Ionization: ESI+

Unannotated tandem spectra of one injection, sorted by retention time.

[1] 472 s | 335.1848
145.101 41, 173.096 42, 215.107 49, 257.117 46, 257.153 49, 271.169 47, 299.164 41, 303.159 45
317.174 63, 335.185 100

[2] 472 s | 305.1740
157.101 31, 171.117 28, 185.096 31, 203.107 25, 245.116 31, 245.154 38, 259.168 38, 287.127 27
287.164 45, 305.174 100

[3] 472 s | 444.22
257.117 50, 299.127 51, 303.122 61, 317.139 98, 335.149 51, 345.133 61, 349.165 60, 363.144 54
377.159 100, 395.172 87

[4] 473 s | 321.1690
173.096 13, 187.111 15, 201.091 13, 229.122 14, 243.138 17, 257.153 13, 261.148 17, 289.143 15
303.158 23, 321.168 100

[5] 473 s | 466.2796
84.045 11, 102.055 16, 124.075 8, 142.086 8, 234.149 8, 399.182 8, 417.196 8, 431.207 12
448.269 100, 466.282 68

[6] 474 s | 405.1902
107.086 20, 109.065 20, 159.116 19, 211.111 18, 267.138 20, 297.184 22, 327.158 24, 387.176 17
387.217 18, 405.189 100

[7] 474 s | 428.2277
115.075 98, 255.138 57, 273.148 61, 301.143 86, 315.159 75, 333.170 78, 346.973 75, 361.164 89
379.177 100, 393.192 87

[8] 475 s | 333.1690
145.101 29, 157.101 27, 171.117 28, 213.127 31, 255.137 29, 283.169 38, 287.164 40, 301.180 38
315.158 43, 333.168 100

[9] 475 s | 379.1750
109.065 32, 119.085 29, 171.117 34, 241.122 33, 259.132 29, 269.118 31, 273.148 29, 301.143 41
347.148 41, 379.173 100

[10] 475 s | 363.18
115.075 26, 135.080 26, 143.070 42, 257.153 27, 285.148 40, 299.164 32, 317.174 26, 331.153 28
345.169 54, 363.179 100

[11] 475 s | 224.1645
136.075 2, 150.091 3, 152.107 4, 163.099 4, 164.107 24, 178.122 6, 206.154 69, 224.164 100

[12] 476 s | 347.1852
112.112 19, 119.085 20, 157.101 19, 241.123 19, 269.153 24, 283.169 25, 287.164 23, 301.180 31
329.174 45, 347.185 100

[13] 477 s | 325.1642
83.049 19, 97.065 22, 137.060 21, 187.112 24, 205.122 53, 215.107 27, 233.117 100, 265.143 78
293.137 25, 325.165 50

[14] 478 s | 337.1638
145.101 31, 157.101 32, 171.116 34, 217.122 44, 231.138 35, 245.117 38, 259.133 47, 305.138 49
319.153 42, 337.163 100

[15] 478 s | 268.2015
83.049 42, 142.097 42, 186.160 100, 268.202 18

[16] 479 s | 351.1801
157.101 52, 199.111 51, 213.127 58, 259.132 54, 273.148 80, 287.164 60, 301.143 56, 319.154 61
333.169 68, 351.179 100

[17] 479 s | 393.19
107.086 26, 119.086 30, 199.111 25, 255.138 29, 297.148 29, 315.158 38, 343.154 32, 361.166 34
375.178 32, 393.189 100

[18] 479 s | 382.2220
217.122 10, 273.184 21, 283.168 10, 291.195 18, 301.179 26, 319.190 19, 329.174 11, 333.169 12
347.185 100, 365.196 54

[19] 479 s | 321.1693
145.101 31, 159.117 34, 187.112 31, 201.091 35, 243.138 58, 261.147 36, 275.164 33, 289.143 39
303.158 62, 321.169 100

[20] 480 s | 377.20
81.070 64, 119.085 37, 229.122 37, 299.164 52, 313.179 38, 317.175 33, 327.159 46, 345.170 37
359.185 54, 377.196 100

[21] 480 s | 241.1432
107.085 41, 121.101 100, 125.096 37, 135.117 90, 163.112 74, 181.122 47, 205.122 55, 209.117 28
223.132 38, 241.143 55

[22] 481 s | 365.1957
157.101 37, 199.111 37, 227.107 38, 245.117 42, 287.164 40, 301.179 52, 315.158 38, 329.175 38
347.185 100, 365.195 86

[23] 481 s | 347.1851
176.074 62, 177.077 34, 194.085 37, 269.153 37, 283.169 31, 299.203 45, 301.179 29, 315.158 33
329.174 40, 347.185 100

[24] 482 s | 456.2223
107.085 52, 269.117 66, 301.143 53, 315.159 55, 329.138 78, 343.153 57, 361.164 69, 389.155 80
407.168 100, 421.177 58

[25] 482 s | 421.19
93.070 30, 107.086 29, 114.091 27, 135.080 28, 157.101 28, 237.002 30, 241.122 27, 283.133 27
389.158 34, 421.185 100

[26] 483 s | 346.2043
110.060 32, 128.070 21, 135.117 5, 158.063 33, 159.047 8, 176.074 100, 194.084 67, 298.201 42
328.194 21, 346.205 49

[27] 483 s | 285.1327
147.080 13, 149.096 13, 151.075 22, 165.091 16, 179.070 97, 193.086 42, 221.081 32, 225.112 100
239.091 19, 253.107 75

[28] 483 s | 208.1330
84.960 43, 102.970 5, 120.981 2, 125.986 9, 143.997 12, 165.078 3, 208.133 100

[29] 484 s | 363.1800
157.101 29, 243.137 30, 285.148 47, 299.163 30, 303.158 40, 317.174 32, 327.158 30, 331.154 30
345.169 67, 363.179 100

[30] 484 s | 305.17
157.101 28, 171.117 26, 185.096 30, 245.117 31, 245.153 30, 259.169 25, 286.198 28, 286.700 25
287.164 51, 305.174 100

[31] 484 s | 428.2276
273.148 45, 301.143 83, 315.158 62, 319.153 59, 333.169 88, 347.148 47, 361.164 97, 379.130 47
379.178 100, 393.190 82

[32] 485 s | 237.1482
107.085 5, 109.101 5, 121.065 17, 135.117 5, 159.117 8, 163.112 8, 177.092 8, 177.127 92
205.122 100, 237.147 13

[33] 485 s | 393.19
157.101 36, 171.116 34, 255.139 35, 269.153 36, 297.147 35, 315.159 59, 343.154 34, 347.185 40
375.180 44, 393.189 100

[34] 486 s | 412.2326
257.117 62, 285.112 60, 303.122 62, 317.138 87, 317.174 79, 345.169 98, 363.142 100, 363.180 75
377.199 76, 395.165 59

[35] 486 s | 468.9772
131.049 1, 146.072 1, 168.005 3, 169.013 14, 174.067 29, 175.075 9, 186.016 3, 300.971 2
326.951 2, 468.977 100

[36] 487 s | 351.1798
119.085 48, 145.101 51, 157.101 47, 273.148 75, 287.200 60, 315.195 73, 319.153 57, 333.169 68
333.205 56, 351.180 100

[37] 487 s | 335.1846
187.111 34, 215.107 40, 243.138 37, 257.153 46, 271.169 34, 275.164 34, 289.179 34, 303.158 48
317.174 66, 335.184 100

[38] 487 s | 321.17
145.101 31, 173.096 31, 201.127 40, 229.122 34, 243.138 49, 261.149 40, 275.164 32, 289.143 35
303.159 59, 321.168 100

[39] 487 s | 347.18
119.086 27, 121.028 27, 227.107 26, 241.122 25, 269.153 32, 283.168 30, 287.164 31, 301.179 30
329.174 54, 347.185 100

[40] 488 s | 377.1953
105.070 29, 119.085 33, 271.133 30, 285.148 35, 299.163 48, 313.179 29, 327.158 35, 345.169 43
359.185 48, 377.195 100

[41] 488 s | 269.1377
121.065 52, 135.080 22, 149.096 16, 165.127 18, 177.091 22, 191.106 16, 195.101 79, 209.117 16
209.153 100, 251.164 40

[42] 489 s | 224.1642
138.091 5, 150.091 3, 152.107 4, 163.099 4, 164.107 24, 178.122 5, 206.154 75, 224.164 100

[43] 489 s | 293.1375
141.054 34, 173.096 28, 187.111 31, 201.090 34, 215.107 73, 219.101 29, 233.117 74, 243.101 80
261.111 100, 293.137 52

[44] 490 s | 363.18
105.070 30, 243.137 31, 271.132 32, 285.148 46, 299.164 38, 303.158 31, 317.173 46, 331.153 34
345.169 48, 363.178 100

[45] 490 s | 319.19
145.101 33, 157.101 31, 171.117 43, 199.111 39, 231.138 30, 241.122 31, 259.132 37, 301.143 36
301.179 72, 319.191 100

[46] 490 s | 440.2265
107.085 53, 225.163 60, 313.144 48, 327.161 56, 345.172 63, 359.148 47, 373.166 63, 391.176 100
405.189 68, 423.204 49

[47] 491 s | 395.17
107.085 37, 159.116 35, 215.107 42, 257.117 39, 285.148 41, 299.163 40, 317.174 40, 345.169 36
377.201 42, 395.165 100

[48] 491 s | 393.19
109.065 34, 119.085 33, 135.080 30, 255.138 35, 283.132 32, 315.158 47, 343.153 32, 361.164 32
375.177 34, 393.188 100

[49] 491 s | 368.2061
109.065 53, 116.070 73, 122.096 91, 164.107 46, 182.117 100, 192.102 84, 273.148 46, 319.153 83
333.168 82, 351.179 80

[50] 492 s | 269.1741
135.080 16, 149.096 16, 177.091 21, 191.106 15, 191.143 16, 195.101 37, 209.118 15, 209.153 100
237.112 15, 251.164 51

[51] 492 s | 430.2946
81.034 13, 93.070 14, 95.049 16, 96.081 96, 107.085 14, 109.065 18, 112.076 90, 119.085 11
121.065 12, 430.294 100

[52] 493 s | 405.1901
105.070 18, 107.085 19, 109.101 16, 119.086 17, 145.101 18, 313.143 19, 327.158 20, 373.166 16
387.176 26, 405.188 100

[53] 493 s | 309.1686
161.095 31, 189.091 43, 203.106 34, 217.086 32, 217.122 35, 231.138 42, 249.147 35, 277.143 54
291.158 34, 309.167 100

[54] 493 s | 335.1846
159.117 26, 171.116 24, 187.112 27, 215.107 26, 257.153 39, 285.148 27, 299.163 24, 303.158 93
317.174 36, 335.184 100

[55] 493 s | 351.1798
145.101 66, 157.101 61, 203.106 58, 213.127 62, 231.138 58, 273.148 92, 301.142 65, 319.153 72
333.168 77, 351.179 100

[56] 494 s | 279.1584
97.065 50, 145.101 36, 159.117 43, 187.112 45, 219.102 37, 219.137 51, 233.153 39, 247.132 41
261.148 65, 279.160 100

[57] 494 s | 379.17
109.065 23, 119.085 26, 199.112 25, 241.121 33, 287.127 29, 301.143 31, 319.154 29, 347.148 33
361.163 24, 379.173 100

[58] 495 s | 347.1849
105.070 26, 107.085 28, 227.143 25, 269.153 34, 283.169 33, 287.164 36, 301.180 30, 315.158 32
329.174 53, 347.184 100

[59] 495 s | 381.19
79.054 58, 81.070 85, 93.070 97, 95.085 62, 105.070 64, 107.085 50, 121.101 69, 133.101 56
177.127 100, 205.158 56

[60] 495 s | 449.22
81.070 82, 93.070 78, 95.085 91, 107.086 100, 119.085 72, 133.101 80, 145.101 72, 157.101 72
159.117 70, 173.096 81

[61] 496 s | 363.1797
119.086 24, 159.117 23, 271.134 24, 271.167 22, 285.149 40, 303.158 22, 317.174 26, 331.154 30
345.169 37, 363.178 100

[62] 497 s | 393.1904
119.086 40, 145.101 35, 157.101 34, 241.123 35, 255.137 41, 301.142 39, 315.158 57, 343.153 45
361.164 43, 393.188 100

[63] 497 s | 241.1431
107.085 40, 121.101 99, 125.096 39, 135.117 100, 163.111 60, 181.086 30, 181.122 38, 205.122 52
223.132 45, 241.142 53

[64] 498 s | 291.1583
107.085 28, 143.085 28, 157.101 31, 171.116 37, 213.126 30, 231.138 34, 245.153 36, 273.148 40
273.185 37, 291.158 100

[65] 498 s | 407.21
93.070 29, 107.085 33, 109.065 29, 119.085 30, 133.101 31, 269.154 29, 297.147 30, 315.158 28
329.174 32, 407.205 100

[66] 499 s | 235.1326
119.085 19, 133.101 20, 147.080 22, 147.117 15, 157.101 16, 161.096 48, 175.075 18, 175.111 45
203.106 42, 235.132 100

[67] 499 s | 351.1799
145.101 58, 171.116 51, 213.127 69, 259.132 57, 273.148 81, 287.163 56, 301.142 51, 319.154 61
333.169 58, 351.178 100

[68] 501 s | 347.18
107.085 22, 119.086 22, 227.106 25, 269.153 36, 283.169 30, 287.164 28, 301.179 25, 311.163 25
329.174 47, 347.184 100

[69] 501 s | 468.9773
95.085 1, 107.085 1, 168.005 2, 169.013 14, 174.067 28, 175.075 8, 186.016 2, 300.972 2
326.951 2, 468.977 100

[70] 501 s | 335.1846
145.101 31, 201.091 32, 215.107 36, 243.138 37, 257.153 44, 275.127 40, 289.179 32, 303.158 43
317.174 59, 335.184 100

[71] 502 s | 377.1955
173.096 34, 271.167 27, 281.153 28, 299.163 52, 313.179 30, 327.159 29, 341.175 47, 345.169 29
359.189 63, 377.195 100

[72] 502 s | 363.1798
107.085 31, 157.101 30, 243.137 34, 285.148 40, 299.164 30, 303.158 31, 313.143 30, 331.154 35
345.169 44, 363.178 100

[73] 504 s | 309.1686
161.096 51, 175.111 56, 203.106 54, 217.087 50, 217.122 66, 231.138 66, 259.133 54, 277.143 89
291.158 58, 309.168 100

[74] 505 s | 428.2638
83.049 26, 95.049 31, 95.085 17, 107.085 14, 109.065 23, 123.080 14, 125.060 13, 157.086 18
165.091 100, 197.117 54

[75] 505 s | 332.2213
85.065 76, 162.127 7, 230.154 9, 248.164 100, 265.143 4, 283.153 3, 314.210 6, 332.221 90

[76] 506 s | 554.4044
95.085 6, 156.102 12, 238.180 9, 312.216 12, 444.347 7, 462.357 8, 500.372 6, 518.383 17
536.394 22, 554.405 100

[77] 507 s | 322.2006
83.049 7, 119.085 8, 187.111 8, 227.143 8, 241.159 5, 269.155 6, 287.163 100, 302.712 9
305.174 31, 322.202 17

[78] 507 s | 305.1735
107.085 27, 227.143 29, 245.116 36, 245.153 34, 259.169 31, 273.157 45, 286.198 41, 286.699 40
287.163 60, 305.174 100

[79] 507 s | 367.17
98.060 48, 109.065 22, 119.085 23, 133.101 23, 159.114 36, 187.111 23, 229.122 30, 275.128 28
289.143 23, 367.173 100

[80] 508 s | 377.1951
119.085 27, 133.101 25, 257.153 26, 285.148 30, 299.163 41, 317.138 25, 327.159 43, 345.170 33
359.185 39, 377.194 100

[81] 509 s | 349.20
107.085 72, 119.085 74, 157.101 83, 229.122 76, 243.138 67, 271.133 65, 271.169 81, 289.143 70
331.190 95, 349.200 100

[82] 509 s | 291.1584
157.101 41, 161.096 32, 171.117 41, 213.127 36, 217.122 39, 231.136 55, 259.132 45, 273.148 44
273.185 58, 291.158 100

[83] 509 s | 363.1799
215.107 29, 243.137 33, 257.153 36, 271.133 32, 285.148 42, 299.163 30, 303.159 33, 331.153 37
345.169 43, 363.178 100

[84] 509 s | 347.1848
81.070 30, 95.085 31, 119.085 28, 133.101 26, 269.153 38, 287.164 31, 301.179 34, 315.159 29
329.174 50, 347.185 100

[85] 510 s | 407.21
81.070 35, 95.049 35, 105.070 34, 119.085 47, 145.101 44, 157.101 42, 173.095 41, 199.112 34
375.182 34, 407.205 100

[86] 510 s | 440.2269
184.073 74, 271.133 38, 285.148 54, 313.142 49, 331.153 53, 345.170 80, 359.146 48, 373.163 75
391.176 100, 405.188 48

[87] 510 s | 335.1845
107.085 28, 119.085 31, 173.096 30, 187.112 29, 215.107 30, 243.138 33, 257.153 33, 303.158 46
317.174 53, 335.184 100

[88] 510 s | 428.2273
301.143 66, 315.158 52, 319.153 47, 329.138 48, 333.169 79, 347.148 54, 361.164 100, 379.131 45
379.177 94, 393.189 66

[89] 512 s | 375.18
95.049 17, 133.101 17, 209.132 21, 255.138 21, 297.148 25, 315.158 23, 343.153 30, 357.168 27
357.205 22, 375.178 100

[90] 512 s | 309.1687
119.085 57, 175.111 54, 217.086 55, 217.122 77, 231.138 76, 249.147 59, 259.133 54, 277.143 93
291.159 68, 309.168 100

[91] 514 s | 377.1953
119.085 30, 145.101 27, 257.153 30, 285.148 30, 299.163 41, 317.174 28, 327.159 31, 345.170 44
359.185 50, 377.194 100

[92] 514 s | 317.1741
133.101 20, 183.117 21, 197.132 24, 239.144 21, 257.116 24, 257.153 29, 271.169 30, 285.148 26
299.164 33, 317.174 100

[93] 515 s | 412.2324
285.148 58, 299.164 54, 317.138 55, 317.174 78, 327.157 50, 345.169 100, 363.142 72, 363.180 94
377.197 76, 395.212 51

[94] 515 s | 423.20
93.070 42, 101.060 42, 107.085 34, 109.065 35, 119.085 32, 160.108 34, 187.112 35, 313.143 33
388.206 50, 423.205 100

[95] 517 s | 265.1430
109.065 31, 137.060 81, 159.117 41, 187.112 31, 205.122 77, 219.138 38, 233.081 28, 233.116 30
247.132 38, 265.143 100

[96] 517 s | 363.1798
107.085 24, 133.101 24, 229.122 27, 243.137 28, 285.148 34, 303.158 28, 313.142 25, 331.153 32
345.168 30, 363.179 100

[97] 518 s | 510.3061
93.070 42, 107.085 37, 119.085 31, 121.065 54, 133.101 32, 135.080 35, 456.274 42, 474.284 82
492.294 100, 510.310 33

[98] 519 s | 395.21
107.086 80, 109.065 66, 110.097 78, 119.085 68, 135.080 74, 159.117 65, 173.096 71, 285.147 76
345.169 66, 357.299 100

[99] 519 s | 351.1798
107.085 61, 119.085 57, 157.101 60, 159.117 63, 259.132 65, 273.148 87, 301.143 64, 319.154 70
333.169 58, 351.177 100

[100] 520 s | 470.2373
105.070 69, 109.065 76, 171.117 82, 343.156 80, 357.171 67, 375.182 74, 403.174 67, 421.186 100
435.197 85, 438.301 66
